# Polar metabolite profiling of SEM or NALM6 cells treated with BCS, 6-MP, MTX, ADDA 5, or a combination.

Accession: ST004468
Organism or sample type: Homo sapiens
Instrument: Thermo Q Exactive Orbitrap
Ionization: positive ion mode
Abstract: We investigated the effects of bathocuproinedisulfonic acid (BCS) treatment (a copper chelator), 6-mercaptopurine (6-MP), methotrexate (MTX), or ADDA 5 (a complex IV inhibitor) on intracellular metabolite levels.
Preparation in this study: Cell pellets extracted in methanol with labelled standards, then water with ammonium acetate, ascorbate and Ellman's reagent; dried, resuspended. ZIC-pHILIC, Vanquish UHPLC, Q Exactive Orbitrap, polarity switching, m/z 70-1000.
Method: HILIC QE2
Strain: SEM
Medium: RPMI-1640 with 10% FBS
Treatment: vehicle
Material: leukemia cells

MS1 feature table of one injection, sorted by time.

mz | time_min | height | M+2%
387.103 | 5.88 | 2.5e5 | -
340.113 | 5.88 | 2.5e5 | -
230.066 | 5.88 | 2.3e5 | -
242.066 | 5.88 | 2.3e5 | -
526.022 | 5.88 | 2.3e5 | -
697.019 | 5.88 | 2.3e5 | -
336.023 | 5.88 | 2.1e5 | -
241.082 | 5.88 | 1.9e5 | -
247.092 | 5.88 | 1.7e5 | -
369.092 | 5.88 | 1.7e5 | -
197.056 | 5.88 | 1.6e5 | -
421.335 | 5.88 | 1.5e5 | -
320.999 | 5.88 | 1.5e5 | -
306.081 | 5.88 | 1.5e5 | -
227.103 | 5.88 | 1.5e5 | -
493.120 | 5.88 | 1.4e5 | -
398.118 | 5.88 | 1.3e5 | -
114.055 | 5.88 | 1.2e5 | -
384.085 | 5.88 | 1.2e5 | -
203.055 | 5.88 | 1.2e5 | -
168.011 | 5.90 | 1.6e6 | -
351.010 | 5.90 | 1.1e6 | -
283.038 | 5.90 | 9.4e5 | -
271.038 | 5.90 | 9.3e5 | -
337.031 | 5.90 | 8.6e5 | -
253.082 | 5.90 | 7.5e5 | -
144.982 | 5.90 | 6.1e5 | -
225.087 | 5.90 | 6.0e5 | -
131.082 | 5.90 | 5.5e5 | -
561.074 | 5.90 | 4.6e5 | -
760.583 | 5.90 | 4.5e5 | -
399.103 | 5.90 | 4.5e5 | -
269.076 | 5.90 | 4.5e5 | -
243.097 | 5.90 | 4.3e5 | -
788.614 | 5.90 | 4.0e5 | -
385.087 | 5.90 | 4.0e5 | -
207.076 | 5.90 | 3.9e5 | -
173.056 | 5.90 | 3.9e5 | -
278.086 | 5.90 | 3.5e5 | -
174.076 | 5.90 | 3.3e5 | -
343.113 | 5.90 | 3.0e5 | -
112.039 | 5.90 | 2.6e5 | -
304.066 | 5.90 | 2.5e5 | -
335.015 | 5.90 | 2.4e5 | -
197.092 | 5.90 | 2.4e5 | -
286.103 | 5.90 | 2.3e5 | -
146.980 | 5.90 | 2.3e5 | -
244.190 | 5.90 | 2.2e5 | -
346.978 | 5.90 | 2.2e5 | -
591.085 | 5.90 | 2.2e5 | -
286.092 | 5.90 | 2.0e5 | -
72.044 | 5.90 | 2.0e5 | -
786.598 | 5.90 | 2.0e5 | -
354.987 | 5.90 | 1.9e5 | -
209.092 | 5.90 | 1.9e5 | -
140.016 | 5.90 | 1.8e5 | -
383.000 | 5.90 | 1.6e5 | -
153.042 | 5.90 | 1.6e5 | -
362.080 | 5.90 | 1.6e5 | -
136.112 | 5.90 | 1.6e5 | -
273.108 | 5.90 | 1.5e5 | -
196.108 | 5.90 | 1.5e5 | -
290.087 | 5.90 | 1.4e5 | -
352.320 | 5.90 | 1.3e5 | -
145.097 | 5.90 | 1.2e5 | -
128.118 | 5.93 | 1.5e6 | -
103.087 | 5.93 | 1.4e6 | -
115.050 | 5.93 | 1.1e6 | -
87.055 | 5.93 | 8.9e5 | -
115.087 | 5.93 | 8.0e5 | -
99.068 | 5.93 | 4.1e5 | -
84.044 | 5.93 | 3.4e5 | -
180.124 | 5.93 | 3.1e5 | -
124.096 | 5.93 | 3.1e5 | -
239.149 | 5.93 | 2.2e5 | -
335.105 | 5.93 | 2.0e5 | -
222.135 | 5.93 | 1.7e5 | -
110.060 | 5.93 | 1.4e5 | -
124.092 | 5.95 | 1.3e6 | -
124.051 | 5.95 | 4.9e5 | -
286.065 | 5.95 | 3.1e5 | -
123.067 | 5.95 | 2.6e5 | -
188.093 | 5.95 | 2.5e5 | -
169.145 | 5.95 | 1.7e5 | -
224.114 | 5.95 | 1.5e5 | -
247.130 | 5.95 | 1.3e5 | -
194.104 | 5.98 | 3.3e5 | -
170.092 | 5.98 | 3.3e5 | -
195.088 | 5.98 | 3.1e5 | -
168.077 | 5.98 | 2.9e5 | -
135.066 | 5.98 | 2.7e5 | -
295.049 | 5.98 | 2.5e5 | -
181.072 | 5.98 | 2.5e5 | -
191.093 | 5.98 | 2.3e5 | -
205.108 | 5.98 | 2.1e5 | -
209.103 | 5.98 | 2.0e5 | -
236.114 | 5.98 | 1.9e5 | -
218.103 | 5.98 | 1.9e5 | -
178.098 | 5.98 | 1.8e5 | -
207.124 | 5.98 | 1.6e5 | -
210.098 | 5.98 | 1.6e5 | -
172.072 | 5.98 | 1.5e5 | -
139.061 | 5.98 | 1.5e5 | -
187.098 | 5.98 | 1.3e5 | -
166.061 | 5.98 | 1.3e5 | -
148.060 | 6.05 | 9.6e5 | -
128.118 | 6.07 | 1.7e6 | -
115.050 | 6.07 | 1.1e6 | -
115.087 | 6.07 | 1.0e6 | -
87.055 | 6.07 | 1.0e6 | -
74.060 | 6.07 | 7.2e5 | -
90.055 | 6.07 | 6.7e5 | -
88.076 | 6.07 | 6.7e5 | -
107.060 | 6.07 | 6.5e5 | -
155.093 | 6.07 | 6.2e5 | -
158.092 | 6.07 | 6.2e5 | -
99.092 | 6.07 | 6.0e5 | -
117.066 | 6.07 | 6.0e5 | -
130.098 | 6.07 | 5.4e5 | -
75.055 | 6.07 | 4.8e5 | -
84.044 | 6.07 | 4.6e5 | -
144.077 | 6.07 | 4.4e5 | -
116.082 | 6.07 | 4.1e5 | -
96.056 | 6.07 | 3.9e5 | -
86.084 | 6.07 | 3.6e5 | -
100.050 | 6.07 | 2.3e5 | -
127.106 | 6.07 | 1.9e5 | -
84.064 | 6.07 | 1.3e5 | -
82.048 | 6.07 | 1.2e5 | -
87.092 | 6.20 | 1.3e6 | -
92.110 | 6.20 | 1.1e6 | -
128.118 | 6.20 | 8.7e5 | -
101.035 | 6.20 | 6.1e5 | -
87.055 | 6.20 | 5.5e5 | -
86.079 | 6.20 | 4.4e5 | -
76.039 | 6.20 | 4.2e5 | -
117.066 | 6.20 | 3.8e5 | -
155.093 | 6.20 | 3.8e5 | -
130.098 | 6.20 | 3.4e5 | -
216.134 | 6.22 | 1.7e6 | -
86.096 | 6.22 | 1.7e6 | -
216.086 | 6.22 | 1.6e6 | -
113.023 | 6.22 | 1.3e6 | -
131.082 | 6.22 | 1.1e6 | -
148.060 | 6.22 | 1.1e6 | -
217.082 | 6.22 | 1.0e6 | -
445.977 | 6.22 | 1.0e6 | -
239.066 | 6.22 | 9.2e5 | -
213.087 | 6.22 | 7.8e5 | -
140.044 | 6.22 | 4.5e5 | -
275.123 | 6.22 | 3.6e5 | -
428.083 | 6.22 | 3.3e5 | -
244.190 | 6.22 | 3.2e5 | -
198.104 | 6.22 | 3.0e5 | -
124.039 | 6.22 | 2.7e5 | -
146.060 | 6.22 | 2.6e5 | -
198.076 | 6.22 | 2.4e5 | -
232.101 | 6.22 | 2.4e5 | -
202.082 | 6.22 | 2.4e5 | -
277.103 | 6.22 | 2.3e5 | -
286.103 | 6.22 | 2.2e5 | -
256.056 | 6.22 | 2.0e5 | -
135.080 | 6.22 | 1.9e5 | -
299.123 | 6.22 | 1.9e5 | -
338.034 | 6.22 | 1.7e5 | -
137.034 | 6.22 | 1.6e5 | -
270.102 | 6.22 | 1.6e5 | -
245.113 | 6.22 | 1.6e5 | -
228.098 | 6.22 | 1.6e5 | -
272.124 | 6.22 | 1.6e5 | -
284.041 | 6.22 | 1.5e5 | -
274.092 | 6.22 | 1.4e5 | -
143.034 | 6.22 | 1.4e5 | -
300.064 | 6.22 | 1.4e5 | -
180.087 | 6.22 | 1.3e5 | -
166.086 | 6.22 | 1.3e5 | -
155.069 | 6.25 | 1.3e6 | -
160.060 | 6.25 | 1.1e6 | -
86.060 | 6.25 | 4.0e5 | -
107.065 | 6.25 | 3.5e5 | -
157.072 | 6.25 | 2.5e5 | -
134.118 | 6.25 | 2.3e5 | -
156.029 | 6.25 | 2.0e5 | -
88.022 | 6.25 | 1.6e5 | -
176.114 | 6.27 | 1.4e5 | -
84.044 | 6.29 | 1.4e6 | -
158.068 | 6.29 | 1.2e6 | -
104.053 | 6.29 | 1.1e6 | -
72.044 | 6.29 | 9.6e5 | -
138.076 | 6.29 | 8.3e5 | -
79.021 | 6.29 | 6.6e5 | -
137.045 | 6.29 | 4.0e5 | -
131.034 | 6.29 | 2.2e5 | -
155.075 | 6.29 | 1.8e5 | -
206.101 | 6.29 | 1.6e5 | -
292.113 | 6.29 | 1.4e5 | -
111.059 | 6.29 | 1.2e5 | -
159.076 | 6.32 | 1.7e6 | -
516.038 | 6.32 | 5.0e5 | -
146.045 | 6.32 | 4.1e5 | -
